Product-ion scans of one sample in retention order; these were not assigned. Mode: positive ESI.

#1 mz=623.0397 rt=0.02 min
{"moz": [393.973, 413.978, 415.973, 455.989, 475.995, 477.991, 540.007, 541.008, 558.017, 623.032], "rel": [22, 13, 14, 20, 24, 42, 100, 15, 37, 68]}

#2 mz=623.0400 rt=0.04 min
{"moz": [393.969, 413.980, 415.973, 455.987, 475.994, 477.991, 540.008, 541.010, 558.018, 623.032], "rel": [13, 9, 11, 13, 15, 27, 80, 9, 27, 100]}

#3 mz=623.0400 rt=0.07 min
{"moz": [331.956, 393.975, 415.975, 455.988, 475.995, 477.990, 540.006, 541.009, 558.017, 623.031], "rel": [8, 12, 9, 13, 13, 26, 79, 9, 23, 100]}

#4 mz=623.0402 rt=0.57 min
{"moz": [393.972, 413.978, 415.975, 455.988, 475.995, 477.989, 540.007, 541.010, 558.018, 623.032], "rel": [12, 9, 11, 11, 14, 26, 72, 11, 24, 100]}

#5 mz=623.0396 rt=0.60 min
{"moz": [331.956, 393.974, 413.978, 415.974, 455.990, 475.994, 477.992, 540.006, 558.018, 623.032], "rel": [7, 13, 9, 11, 8, 14, 27, 78, 22, 100]}

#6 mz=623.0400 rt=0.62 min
{"moz": [393.972, 413.980, 415.974, 455.988, 475.993, 477.990, 540.007, 541.010, 558.018, 623.033], "rel": [12, 9, 10, 11, 15, 30, 74, 10, 27, 100]}

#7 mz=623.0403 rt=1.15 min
{"moz": [393.974, 413.977, 415.976, 455.987, 475.993, 477.990, 540.005, 541.010, 558.018, 623.032], "rel": [14, 7, 7, 11, 18, 24, 80, 8, 20, 100]}

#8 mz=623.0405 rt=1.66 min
{"moz": [393.972, 413.980, 415.974, 455.987, 475.997, 477.990, 540.006, 541.004, 558.019, 623.032], "rel": [10, 8, 7, 10, 13, 30, 73, 9, 28, 100]}

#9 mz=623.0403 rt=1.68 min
{"moz": [331.956, 393.975, 415.974, 455.989, 475.994, 477.989, 540.008, 541.009, 558.019, 623.032], "rel": [10, 13, 11, 12, 16, 30, 73, 9, 22, 100]}

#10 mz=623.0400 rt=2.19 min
{"moz": [393.971, 413.976, 415.972, 455.987, 475.993, 477.990, 540.007, 541.008, 558.016, 623.031], "rel": [12, 10, 9, 11, 9, 26, 72, 12, 21, 100]}

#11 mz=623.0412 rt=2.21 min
{"moz": [393.972, 413.983, 415.972, 455.992, 475.997, 477.989, 540.005, 541.012, 558.018, 623.032], "rel": [18, 7, 10, 14, 13, 33, 82, 12, 30, 100]}

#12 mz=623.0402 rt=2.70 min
{"moz": [393.974, 413.978, 415.974, 455.989, 475.996, 477.990, 540.007, 541.009, 558.019, 623.033], "rel": [14, 9, 10, 11, 19, 26, 73, 7, 25, 100]}

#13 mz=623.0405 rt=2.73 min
{"moz": [393.976, 413.978, 415.973, 455.989, 475.995, 477.991, 540.007, 541.008, 558.017, 623.032], "rel": [12, 8, 10, 15, 12, 24, 72, 12, 21, 100]}

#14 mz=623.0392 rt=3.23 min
{"moz": [393.975, 413.979, 415.972, 455.987, 475.994, 477.990, 540.008, 541.009, 558.020, 623.031], "rel": [17, 9, 8, 14, 14, 28, 74, 10, 27, 100]}

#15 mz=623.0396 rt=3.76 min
{"moz": [393.970, 413.976, 415.974, 455.989, 475.993, 477.990, 540.006, 541.008, 558.019, 623.030], "rel": [13, 7, 8, 13, 13, 31, 85, 10, 24, 100]}

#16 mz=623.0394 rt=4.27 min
{"moz": [393.972, 413.977, 415.976, 455.988, 475.995, 477.991, 540.006, 541.007, 558.019, 623.032], "rel": [13, 9, 7, 10, 14, 25, 78, 8, 25, 100]}

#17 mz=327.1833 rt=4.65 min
{"moz": [77.006, 84.962, 121.016, 137.010, 239.132, 257.143, 265.148, 297.168, 298.171, 327.179], "rel": [13, 9, 17, 10, 9, 10, 8, 100, 8, 40]}

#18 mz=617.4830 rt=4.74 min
{"moz": [319.225, 320.230, 321.242, 322.242, 393.972, 455.986, 475.997, 477.993, 540.008, 558.019], "rel": [100, 19, 56, 8, 8, 8, 14, 18, 46, 17]}

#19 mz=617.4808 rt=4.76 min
{"moz": [319.226, 320.228, 321.242, 322.244, 393.975, 415.973, 475.995, 477.991, 540.006, 558.020], "rel": [100, 20, 41, 14, 11, 7, 13, 13, 47, 15]}

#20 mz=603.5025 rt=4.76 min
{"moz": [297.168, 305.215, 305.246, 307.224, 319.226, 320.227, 321.241, 322.242, 327.182, 333.203], "rel": [11, 13, 20, 10, 100, 28, 97, 27, 15, 12]}

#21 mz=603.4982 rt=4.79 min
{"moz": [297.168, 303.229, 305.211, 305.246, 307.226, 319.225, 320.230, 321.241, 322.241, 327.182], "rel": [9, 8, 13, 19, 14, 100, 20, 75, 8, 8]}

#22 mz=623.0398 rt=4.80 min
{"moz": [319.227, 321.239, 327.178, 393.969, 455.989, 475.991, 477.992, 540.006, 558.016, 623.032], "rel": [10, 14, 18, 12, 16, 15, 33, 85, 23, 100]}

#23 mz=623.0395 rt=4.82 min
{"moz": [319.226, 321.242, 327.177, 393.974, 455.987, 475.993, 477.990, 540.006, 558.015, 623.031], "rel": [11, 19, 19, 13, 17, 18, 33, 74, 28, 100]}

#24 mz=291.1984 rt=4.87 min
{"moz": [104.983, 118.998, 121.014, 121.089, 122.015, 122.994, 134.097, 137.010, 153.005, 171.015], "rel": [17, 31, 100, 15, 15, 16, 17, 84, 27, 19]}

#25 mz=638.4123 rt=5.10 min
{"moz": [86.098, 184.073, 319.228, 321.198, 321.243, 327.179, 333.200, 335.222, 337.206, 337.236], "rel": [7, 100, 24, 7, 31, 10, 6, 7, 7, 12]}

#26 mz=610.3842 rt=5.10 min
{"moz": [184.074, 281.246, 297.165, 305.245, 307.220, 319.227, 321.246, 327.176, 328.188, 351.181], "rel": [100, 10, 8, 21, 13, 65, 15, 21, 9, 10]}

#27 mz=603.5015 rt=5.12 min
{"moz": [305.210, 305.247, 306.251, 307.227, 319.226, 320.228, 321.241, 322.248, 323.253], "rel": [17, 25, 5, 9, 100, 16, 96, 19, 6]}

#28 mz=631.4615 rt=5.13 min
{"moz": [184.075, 319.225, 320.231, 321.243, 322.239, 328.184, 333.204, 335.220, 337.231, 405.180], "rel": [22, 100, 17, 66, 20, 10, 41, 92, 11, 10]}

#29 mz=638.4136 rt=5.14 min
{"moz": [184.074, 305.248, 319.226, 321.240, 322.239, 327.180, 329.201, 337.233, 357.185, 369.204], "rel": [100, 13, 14, 20, 13, 9, 8, 13, 7, 8]}

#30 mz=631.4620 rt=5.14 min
{"moz": [184.071, 305.250, 319.225, 321.242, 329.190, 333.208, 335.220, 336.218, 337.234, 349.272], "rel": [14, 11, 100, 68, 11, 45, 78, 17, 23, 10]}

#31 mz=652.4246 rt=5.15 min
{"moz": [184.074, 297.165, 319.224, 321.235, 327.184, 335.217, 351.217, 357.189, 367.261, 397.222], "rel": [100, 6, 9, 10, 5, 6, 8, 47, 7, 5]}

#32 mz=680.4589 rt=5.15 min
{"moz": [133.087, 184.074, 185.080, 319.226, 320.229, 321.240, 381.242, 383.254, 384.260, 680.450], "rel": [7, 100, 8, 25, 7, 17, 43, 11, 7, 10]}

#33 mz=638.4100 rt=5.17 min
{"moz": [184.074, 319.226, 320.234, 321.244, 327.178, 335.216, 337.235, 338.239, 367.261, 636.382], "rel": [100, 16, 8, 25, 7, 7, 27, 8, 10, 9]}

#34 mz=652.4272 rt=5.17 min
{"moz": [184.075, 185.079, 305.242, 319.227, 321.248, 327.185, 335.222, 353.203, 357.188, 358.190], "rel": [100, 15, 8, 15, 12, 8, 10, 8, 39, 16]}

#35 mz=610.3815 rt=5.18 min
{"moz": [184.075, 281.250, 297.167, 305.253, 307.211, 315.197, 319.226, 321.244, 323.261, 327.182], "rel": [100, 8, 10, 7, 8, 9, 61, 13, 8, 20]}

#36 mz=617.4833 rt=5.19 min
{"moz": [319.226, 320.229, 321.241, 322.246, 477.988, 540.006, 558.018], "rel": [100, 24, 65, 11, 6, 19, 10]}

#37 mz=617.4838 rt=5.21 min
{"moz": [319.226, 320.229, 321.241, 322.245, 335.222, 475.995, 477.989, 540.006, 558.017], "rel": [100, 18, 58, 11, 4, 4, 5, 16, 6]}

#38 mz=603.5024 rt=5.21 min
{"moz": [184.073, 305.210, 305.247, 307.226, 319.225, 320.229, 321.241, 322.244, 323.250, 335.218], "rel": [5, 10, 23, 5, 87, 20, 100, 16, 5, 5]}

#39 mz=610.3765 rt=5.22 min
{"moz": [184.074, 305.248, 307.213, 315.198, 317.215, 319.225, 321.245, 327.180, 333.241, 610.368], "rel": [100, 23, 12, 12, 9, 60, 19, 28, 10, 11]}

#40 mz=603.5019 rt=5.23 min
{"moz": [184.075, 303.229, 305.210, 305.245, 306.252, 319.227, 320.229, 321.241, 322.244, 323.261], "rel": [5, 4, 14, 33, 4, 100, 21, 87, 16, 6]}

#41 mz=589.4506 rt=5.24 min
{"moz": [291.196, 293.209, 303.227, 305.246, 306.250, 307.263, 319.225, 320.231, 321.243, 335.222], "rel": [38, 17, 12, 65, 16, 22, 100, 14, 68, 15]}

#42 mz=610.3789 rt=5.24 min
{"moz": [184.074, 279.229, 297.166, 305.247, 317.207, 319.227, 321.241, 322.242, 327.178, 337.236], "rel": [100, 9, 8, 19, 11, 75, 25, 8, 34, 8]}

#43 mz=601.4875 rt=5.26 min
{"moz": [303.229, 305.213, 305.246, 306.251, 317.207, 319.225, 320.230, 321.241, 322.246], "rel": [6, 13, 26, 7, 5, 100, 25, 73, 6]}

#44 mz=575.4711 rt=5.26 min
{"moz": [277.213, 291.196, 293.205, 305.245, 319.225, 320.230, 321.242, 322.244, 335.225, 478.342], "rel": [14, 13, 8, 28, 100, 20, 78, 14, 9, 10]}

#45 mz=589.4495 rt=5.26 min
{"moz": [291.197, 293.208, 305.210, 305.246, 306.248, 319.226, 320.231, 321.242, 322.242, 335.219], "rel": [22, 13, 16, 77, 27, 100, 10, 94, 13, 15]}

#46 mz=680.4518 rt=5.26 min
{"moz": [86.098, 184.074, 185.078, 319.227, 321.237, 381.247, 382.248, 383.259, 384.246, 678.452], "rel": [6, 100, 9, 22, 24, 35, 16, 9, 7, 5]}

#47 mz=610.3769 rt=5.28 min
{"moz": [184.075, 185.080, 293.207, 305.247, 307.260, 315.197, 317.212, 319.227, 322.245, 327.180], "rel": [100, 10, 12, 21, 10, 10, 21, 59, 10, 35]}

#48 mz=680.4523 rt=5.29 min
{"moz": [184.075, 185.080, 319.225, 321.239, 381.246, 383.257, 385.262], "rel": [100, 7, 14, 11, 22, 7, 5]}

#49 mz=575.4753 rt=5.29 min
{"moz": [277.216, 291.196, 303.229, 305.212, 305.249, 319.226, 320.228, 321.244, 322.247, 323.257], "rel": [24, 21, 14, 11, 29, 100, 16, 99, 25, 11]}

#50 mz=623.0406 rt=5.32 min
{"moz": [184.075, 319.224, 321.241, 322.246, 327.180, 393.973, 475.996, 477.990, 540.008, 558.018], "rel": [38, 15, 69, 25, 27, 14, 21, 38, 100, 35]}

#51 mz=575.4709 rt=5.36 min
{"moz": [184.074, 277.216, 291.195, 305.211, 305.247, 319.225, 320.229, 321.242, 322.245, 335.231], "rel": [12, 20, 23, 11, 27, 60, 17, 100, 8, 8]}

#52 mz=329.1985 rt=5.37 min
{"moz": [77.007, 83.087, 119.000, 121.015, 122.014, 137.009, 153.005, 155.020, 171.014, 327.178], "rel": [41, 19, 11, 100, 11, 58, 32, 15, 13, 19]}

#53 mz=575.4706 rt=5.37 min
{"moz": [184.076, 277.217, 291.194, 293.212, 305.245, 306.249, 319.227, 320.228, 321.240, 322.240], "rel": [11, 21, 17, 12, 40, 11, 100, 17, 89, 18]}

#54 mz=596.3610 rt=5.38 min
{"moz": [184.075, 295.227, 297.170, 301.175, 313.213, 317.212, 319.228, 321.243, 327.187, 355.214], "rel": [100, 6, 7, 8, 6, 12, 54, 17, 9, 6]}

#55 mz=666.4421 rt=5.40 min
{"moz": [184.075, 185.076, 319.225, 320.230, 321.240, 322.245, 367.264, 666.442], "rel": [100, 10, 15, 5, 18, 6, 10, 9]}

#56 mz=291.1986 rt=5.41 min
{"moz": [104.983, 118.999, 119.999, 121.014, 121.088, 134.099, 137.010, 153.004, 155.020, 171.015], "rel": [24, 47, 10, 100, 20, 16, 64, 38, 10, 19]}

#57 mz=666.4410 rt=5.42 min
{"moz": [184.075, 185.077, 319.223, 321.241, 337.207, 367.266], "rel": [100, 6, 12, 22, 4, 9]}

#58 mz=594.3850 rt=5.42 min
{"moz": [184.075, 293.207, 295.158, 307.226, 319.224, 321.240, 322.238, 323.256, 337.203, 506.357], "rel": [100, 11, 7, 6, 21, 37, 10, 10, 6, 6]}

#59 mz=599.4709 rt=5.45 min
{"moz": [184.075, 303.231, 305.209, 305.246, 317.213, 319.226, 320.229, 321.242], "rel": [13, 5, 7, 18, 5, 100, 13, 42]}

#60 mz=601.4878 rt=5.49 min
{"moz": [303.232, 305.208, 305.247, 306.254, 319.226, 320.230, 321.242, 322.245], "rel": [6, 13, 28, 4, 100, 21, 73, 11]}

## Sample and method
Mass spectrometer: maXis
Study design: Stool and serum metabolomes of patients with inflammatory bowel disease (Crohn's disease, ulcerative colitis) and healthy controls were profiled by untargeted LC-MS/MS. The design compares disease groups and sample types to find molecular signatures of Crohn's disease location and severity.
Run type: blank
Dataset: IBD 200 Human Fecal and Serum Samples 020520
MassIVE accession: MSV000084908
